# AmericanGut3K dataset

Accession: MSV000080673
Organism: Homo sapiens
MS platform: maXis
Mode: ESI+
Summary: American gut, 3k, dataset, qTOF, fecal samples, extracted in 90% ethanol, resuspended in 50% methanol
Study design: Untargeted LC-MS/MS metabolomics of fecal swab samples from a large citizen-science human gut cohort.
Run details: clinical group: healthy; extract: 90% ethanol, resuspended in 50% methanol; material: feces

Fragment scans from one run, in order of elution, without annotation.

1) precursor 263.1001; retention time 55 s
mass,Abund
165.036,100
159.974,97
156.992,92
172.090,86
177.041,83
168.909,81
115.019,78
122.071,78
187.046,72
222.066,72
167.019,69
157.023,64
164.037,64
214.044,61
224.958,58
221.965,56
217.038,53

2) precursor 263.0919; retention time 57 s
mass,Abund
199.099,100
217.979,100
165.091,93
196.009,85
162.020,83
191.053,80
151.028,78
173.080,78
179.049,75
245.000,73
232.079,70
131.002,68
171.145,68
186.046,68
190.034,68
216.946,65
226.045,63
180.950,60

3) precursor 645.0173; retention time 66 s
mass,Abund
645.016,100
503.001,47
566.229,47
592.005,46
643.314,44
430.821,39
467.383,37
501.785,36
569.962,33
499.889,31
608.011,30
495.909,29
360.900,27
423.155,24
621.930,24
331.028,23
386.873,23
559.094,23

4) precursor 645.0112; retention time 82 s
mass,Abund
601.660,100
366.715,95
377.085,92
414.795,89
97.027,82
542.011,79
589.983,79
514.958,68
570.818,66
540.778,63
317.020,61
483.776,58
362.661,55
637.644,55
551.765,53
584.740,50
271.000,47
360.979,47

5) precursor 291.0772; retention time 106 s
mass,Abund
289.091,100
291.079,60
195.055,15
221.069,14
133.017,14
230.052,14
231.081,13
151.032,12
233.065,11
289.029,11
177.041,10
138.127,8
212.946,8
247.077,8
208.920,8
117.071,8
222.116,8
222.069,7

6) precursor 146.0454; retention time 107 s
mass,Abund
146.043,100
122.019,62
82.018,38
123.964,36
113.036,34
79.016,33
117.040,31
142.037,30
99.090,27
114.962,23
115.005,23
128.985,20
117.002,18

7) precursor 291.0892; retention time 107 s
mass,Abund
289.091,100
265.099,21
221.067,20
177.048,14
234.071,12
207.060,10
168.060,9
203.056,9
231.089,9
151.027,8
161.012,8
158.018,8
247.101,7
195.054,7
80.948,7
210.899,7
235.171,7
285.086,7

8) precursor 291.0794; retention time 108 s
mass,Abund
291.078,100
289.093,69
181.036,11
289.048,11
251.085,10
183.017,8
221.074,8
151.031,7
177.039,7
284.926,7
118.085,6
289.213,6
165.062,6
160.010,6
163.003,6
182.078,6
207.063,5
233.066,5

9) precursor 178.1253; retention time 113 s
mass,Abund
178.122,100
119.046,17
150.011,12
149.017,11
131.003,7
168.021,7
117.934,7
114.968,6
120.052,6
132.000,5
151.015,4
174.986,4
168.966,3

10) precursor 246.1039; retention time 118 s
mass,Abund
188.070,100
187.037,80
175.039,71
167.100,63
95.088,55
212.083,53
222.902,53
148.895,39

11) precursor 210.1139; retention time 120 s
mass,Abund
210.116,100
147.093,13
150.090,11
187.111,10
194.108,10
133.064,10
165.098,9
135.080,8
97.048,7
175.094,6

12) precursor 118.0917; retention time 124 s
mass,Abund
115.052,100

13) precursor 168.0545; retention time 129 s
mass,Abund
168.055,100
139.052,25
84.959,21
113.037,14
126.045,12
148.056,7
143.998,6
150.098,5
117.037,4
155.041,4
162.995,4
144.957,4
123.090,3
145.018,3
151.102,3
102.937,2

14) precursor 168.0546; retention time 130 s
mass,Abund
168.055,100
139.053,20
126.044,13
148.055,7
84.958,5
135.051,4
155.057,3
139.950,3
133.033,2
142.993,2
111.046,2
91.020,2
107.002,2
113.038,2
137.012,2
163.035,2
104.031,2
121.102,2

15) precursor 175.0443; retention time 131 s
mass,Abund
175.045,100
155.047,21
146.041,18
133.033,11
142.041,9
126.042,8
113.038,5
150.994,4
147.082,3
155.980,3
162.993,3
133.930,3
160.047,3
112.850,2

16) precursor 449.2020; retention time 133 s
mass,Abund
449.198,100
356.272,13
447.200,12
315.177,11
158.099,10
373.174,9
91.056,9
222.073,9
365.227,9
447.100,9
383.096,8
447.302,7
203.071,7
301.993,7
208.913,6
328.957,6
433.177,6
213.074,6

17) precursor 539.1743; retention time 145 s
mass,Abund
539.176,100
437.236,14
537.257,13
419.235,8
439.255,7
219.136,6
376.220,5
438.238,5
345.086,5
469.185,5
440.245,4
537.172,4
372.836,4
205.097,4
365.003,4
505.199,4
214.970,4
420.233,4

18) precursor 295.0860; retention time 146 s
mass,Abund
251.095,100
295.090,86
277.080,52
220.078,30
278.073,16
210.068,10
279.143,10
193.048,10
252.100,9
172.090,8
187.098,8
293.189,8
133.090,7
152.026,7
193.141,7
121.085,7
173.099,7
251.966,7

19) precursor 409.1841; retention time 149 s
mass,Abund
407.189,100
349.184,13
409.187,8

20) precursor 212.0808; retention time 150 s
mass,Abund
212.081,100
183.079,54
161.065,34
139.052,23
148.058,15
152.064,9
168.055,4
177.048,4
163.026,3
126.045,3
174.069,3
113.034,3
145.017,3
190.069,3
121.895,3
207.053,3
130.048,2
189.049,2

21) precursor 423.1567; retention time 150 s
mass,Abund
421.168,100
423.158,36
363.165,12

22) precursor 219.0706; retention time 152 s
mass,Abund
219.070,100
190.070,28
168.052,21
161.067,14
159.051,11
139.051,10
126.045,7
148.060,7
181.064,6
177.042,5
146.037,5
142.044,4
155.051,4
189.028,4
194.976,4
203.055,4
151.028,4
169.053,4

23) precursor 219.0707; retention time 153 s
mass,Abund
219.073,100
168.056,41
155.046,22
190.067,21
146.045,14
189.044,11
165.127,6
151.020,6
177.057,6
169.063,6
183.070,6
148.053,5
194.967,5
115.006,5
133.035,5
181.068,5
135.003,5
217.108,4

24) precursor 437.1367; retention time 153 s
mass,Abund
437.140,100
435.221,23
321.116,9
335.100,9
211.060,6
313.141,5
215.062,5
225.071,5
340.994,5
379.197,5
99.986,4
363.155,4
84.082,4
197.133,4
400.136,4
147.056,4
206.094,4
217.221,4

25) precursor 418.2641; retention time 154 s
mass,Abund
103.039,100
399.184,71
416.213,67
353.181,50
191.091,24
235.118,19
147.065,16
363.161,14
400.194,14
103.075,12
279.141,12
207.124,10
323.174,9
163.096,8
341.178,7
297.152,6
133.085,6
177.113,6

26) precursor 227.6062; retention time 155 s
mass,Abund
205.094,100
183.079,91
207.055,62
163.029,53
181.039,28
145.016,19
161.062,17
126.044,14
139.054,13
189.043,11
225.061,9
221.065,9
174.054,9
174.138,9
100.990,8
164.079,8
91.022,7
129.053,7

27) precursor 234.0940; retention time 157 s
mass,Abund
234.094,100
161.064,40
205.091,20
207.052,17
183.079,16
139.049,9
163.029,6
174.072,6
146.038,5
133.016,5
168.055,4
182.000,4
148.059,3
212.080,3
225.087,3
147.041,3
181.049,2
159.051,2

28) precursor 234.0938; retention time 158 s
mass,Abund
234.096,100
205.089,30
161.065,22
183.079,21
155.048,12
126.043,11
195.052,8
133.018,8
224.132,7
146.041,7
196.097,7
139.054,6
154.055,6
203.077,6
205.033,6
136.163,6
179.002,5
212.084,5

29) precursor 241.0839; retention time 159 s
mass,Abund
241.085,100
168.054,26
159.052,24
212.080,22
139.053,21
161.063,18
181.061,17
146.041,17
203.079,16
183.077,14
155.048,11
190.069,9
177.042,7
159.031,7
205.015,6
126.004,5
168.022,5
207.044,5

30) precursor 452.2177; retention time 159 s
mass,Abund
452.219,100
393.210,47
394.217,9
395.217,3

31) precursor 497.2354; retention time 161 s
mass,Abund
497.236,100
495.245,6
495.283,4
362.061,3
494.300,2
435.117,2
257.070,2
382.185,2
283.091,2
133.087,2
221.084,2
269.059,2
299.095,2
418.229,2
444.767,2
365.015,2
447.179,2
113.094,2

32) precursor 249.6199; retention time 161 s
mass,Abund
227.104,100
161.066,52
183.077,50
207.054,50
233.071,40
205.092,37
145.017,26
225.066,23
181.038,19
139.050,18
163.028,16
117.037,13
205.042,12
174.070,12
132.063,10
189.045,9
218.104,8
89.060,7

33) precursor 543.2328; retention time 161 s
mass,Abund
497.227,100
277.101,18
251.082,13
233.070,13
498.235,11
482.263,11
207.055,8
409.168,8
225.074,7
523.283,7
365.144,7
347.138,6
299.019,6
540.271,6
199.068,6
412.127,6
541.252,5
500.235,5

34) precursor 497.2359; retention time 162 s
mass,Abund
497.236,100
495.241,75
437.231,9
438.246,3

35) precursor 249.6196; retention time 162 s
mass,Abund
227.104,100
207.056,44
205.091,39
161.066,39
163.028,36
183.078,34
233.070,26
145.020,22
189.043,18
196.087,16
89.060,16
181.037,15
225.066,12
148.057,10
227.061,8
229.102,8
152.061,7
139.052,7

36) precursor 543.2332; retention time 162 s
mass,Abund
497.227,100
498.229,32
277.096,20
251.078,18
543.233,16
453.200,15
207.053,13
541.280,12
321.130,10
499.233,9
454.209,8
447.011,7
494.210,7
239.064,7
396.404,7
189.041,6
497.039,6
225.068,6

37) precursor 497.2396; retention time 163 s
mass,Abund
495.241,100
437.236,11
497.243,7

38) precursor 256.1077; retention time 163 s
mass,Abund
256.106,100
205.094,27
227.101,19
161.064,14
233.068,14
163.027,13
183.076,13
207.052,11
251.082,9
174.071,8
203.075,8
168.058,7
139.051,7
204.072,7
196.088,6
145.018,6
133.015,6
205.018,6

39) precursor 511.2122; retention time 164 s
mass,Abund
509.220,100
511.212,20
451.213,13
393.210,5

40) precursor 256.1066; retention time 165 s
mass,Abund
256.108,100
205.091,24
183.078,13
168.056,12
207.055,9
251.080,9
130.890,8
203.067,8
161.066,8
221.110,7
221.074,7
222.062,7
239.149,7
148.060,6
114.975,6
181.057,6
120.027,6
175.146,5

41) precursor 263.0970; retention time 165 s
mass,Abund
263.096,100
168.057,27
203.069,17
190.068,15
146.043,13
189.043,12
234.093,11
147.048,10
161.065,10
181.060,9
183.080,7
195.054,7
150.997,7
135.051,6
205.082,5
88.994,5
103.030,5
165.039,5

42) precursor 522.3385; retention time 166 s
mass,Abund
503.306,100
520.333,92
133.086,42
89.060,39
504.310,24
177.112,21
221.138,8
505.311,5
522.338,4

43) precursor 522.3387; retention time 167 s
mass,Abund
503.307,100
520.333,91
133.086,44
89.060,43
504.311,23
177.112,20
221.139,7
522.338,5
505.311,5

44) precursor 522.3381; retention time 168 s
mass,Abund
503.306,100
520.333,89
133.086,46
89.060,44
177.112,22
504.310,22
221.138,7
522.340,5
505.313,5

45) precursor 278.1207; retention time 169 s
mass,Abund
278.118,100
161.065,17
139.052,14
146.040,13
227.105,12
159.048,11
207.053,11
168.056,11
225.090,10
203.077,9
251.080,9
233.072,8
249.119,6
205.093,6
196.085,5
174.077,5
145.020,4
265.094,4

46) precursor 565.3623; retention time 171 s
mass,Abund
547.333,100
565.362,44
133.086,39
89.060,29
548.336,25
177.112,19
221.138,7
549.339,6

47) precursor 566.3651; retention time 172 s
mass,Abund
564.359,100
547.333,65
133.086,26
89.060,22
548.336,16
177.112,13
566.364,6
221.138,5

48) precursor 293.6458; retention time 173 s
mass,Abund
271.132,100
251.080,80
207.056,46
249.120,39
189.043,36
277.096,36
161.065,31
145.014,27
89.059,24
163.026,24
218.103,24
205.092,23
196.087,21
174.071,16
262.122,15
227.107,14
152.057,12
233.072,11

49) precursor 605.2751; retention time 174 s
mass,Abund
605.277,100
585.268,2
209.079,2
267.107,2
592.357,2
187.155,1
567.443,1
195.053,1
275.074,1
409.066,1
345.153,1
372.991,1
417.177,1
594.249,1
85.027,1
89.058,1
602.254,1
118.971,1

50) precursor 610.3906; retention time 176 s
mass,Abund
608.385,100
591.359,42
89.060,27
133.086,26
592.362,12
177.113,11
610.390,6

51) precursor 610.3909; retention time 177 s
mass,Abund
608.385,100
591.359,44
133.086,21
89.060,18
592.362,12
177.112,10
610.390,7

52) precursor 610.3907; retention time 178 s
mass,Abund
608.386,100
591.359,44
133.086,27
89.060,24
177.112,10
592.361,10
610.392,6

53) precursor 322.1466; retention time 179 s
mass,Abund
322.147,100
203.075,18
181.068,12
146.041,10
271.132,10
249.119,8
207.054,8
164.074,8
168.054,7
89.060,7
227.109,7
251.079,7
155.046,7
205.091,7
161.067,6
277.095,6
188.097,6
103.037,5

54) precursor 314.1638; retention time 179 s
mass,Abund
177.111,100
277.095,75
240.116,74
89.061,73
293.141,65
251.080,60
144.078,55
145.015,55
173.082,55
307.181,48
133.085,41
221.147,31
164.104,29
309.188,29
102.070,27
113.056,27
219.109,27
231.073,27

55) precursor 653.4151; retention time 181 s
mass,Abund
653.415,100
635.385,97
133.086,57
89.060,45
636.387,29
177.112,20
221.138,7
637.391,7
87.044,4
134.089,4

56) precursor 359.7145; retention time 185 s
mass,Abund
89.060,100
133.086,53
166.090,44
144.078,36
188.103,32
177.111,31
351.201,29
210.116,14
232.128,12
221.141,12
340.714,11
90.064,8
337.169,8
351.703,7
251.079,7
254.141,7
340.206,7
341.210,6

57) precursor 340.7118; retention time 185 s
mass,Abund
133.086,100
89.060,85
177.112,33
124.080,27
155.099,18
221.140,12
102.067,12
146.095,11
80.054,8
199.126,7
168.107,6
164.105,5
107.070,5

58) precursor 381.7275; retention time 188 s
mass,Abund
89.060,100
133.086,72
373.214,40
166.091,38
177.113,36
188.104,27
210.117,18
362.224,16
221.137,14
362.727,13
232.131,13
144.079,12
373.712,9
199.127,8
254.142,7
265.168,7
124.081,6
80.055,6

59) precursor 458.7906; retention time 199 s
mass,Abund
133.086,100
89.060,95
177.112,69
457.235,47
243.152,36
199.127,31
221.140,22
155.099,20
450.275,17
265.166,15
124.083,11
210.118,10
450.787,9
134.088,8
458.786,8
175.100,7
166.090,6
102.068,6

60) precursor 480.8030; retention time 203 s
mass,Abund
89.059,100
133.086,94
177.113,61
221.138,34
155.100,22
199.129,20
472.293,19
243.152,18
265.167,16
166.091,14
146.095,11
124.079,11
479.248,10
208.132,10
87.047,9
134.090,8
188.105,7
480.807,6
